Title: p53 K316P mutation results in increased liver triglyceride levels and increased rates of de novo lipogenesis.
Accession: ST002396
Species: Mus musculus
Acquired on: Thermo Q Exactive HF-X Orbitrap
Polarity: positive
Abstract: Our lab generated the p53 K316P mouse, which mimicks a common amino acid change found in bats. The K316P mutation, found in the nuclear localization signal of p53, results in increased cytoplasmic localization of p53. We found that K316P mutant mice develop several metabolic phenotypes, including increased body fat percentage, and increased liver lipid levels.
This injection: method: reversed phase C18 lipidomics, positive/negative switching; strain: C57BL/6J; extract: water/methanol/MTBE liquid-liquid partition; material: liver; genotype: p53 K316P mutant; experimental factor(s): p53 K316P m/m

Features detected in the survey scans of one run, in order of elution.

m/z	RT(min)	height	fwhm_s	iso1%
633.4959	6.41	4.6e5	16	44
681.9969	6.41	4.4e5	53	-
618.5284	6.44	2.2e6	17	21
446.3609	6.44	1.8e6	23	32
593.4429	6.52	4.7e5	66	65
637.4687	6.54	6.5e5	67	65
615.4569	6.56	5.1e5	48	-
672.5009	6.56	3.9e5	16	44
462.2675	6.58	7.9e5	12	34
480.2784	6.60	1.5e6	12	28
473.3188	6.60	9.3e5	11	31
677.4616	6.60	5.7e5	13	41
782.4985	6.60	5.1e5	12	-
352.3577	6.61	2.5e6	11	27
1081.8016	6.64	4.0e5	75	47
955.5708	6.66	7.1e5	11	54
934.6398	6.66	6.0e5	10	54
637.3064	6.68	7.9e5	6	31
298.3107	6.68	5.1e5	11	-
415.2121	6.70	1.8e6	5	28
496.3408	6.70	6.0e5	6	-
760.5828	6.70	5.9e5	5	-
1036.7736	6.74	6.3e5	117	-
838.4774	6.76	2.0e6	10	56
822.5040	6.76	1.1e6	11	53
538.4237	6.76	9.7e5	10	41
948.7203	6.76	7.2e5	84	-
600.5168	6.76	4.1e5	22	28
860.6674	6.78	6.5e5	141	-
679.5486	6.78	4.5e5	12	41
822.5643	6.86	9.4e5	14	49
370.4321	6.86	6.2e5	94	-
816.6417	6.88	5.6e5	118	-
728.5890	6.88	4.7e5	111	-
905.6970	6.91	5.0e5	158	-
460.4150	6.92	4.4e5	9	-
820.5499	6.94	6.5e5	10	66
822.4823	6.97	1.4e7	11	52
219.1745	6.97	8.6e6	9	15
801.5529	6.97	7.8e6	9	56
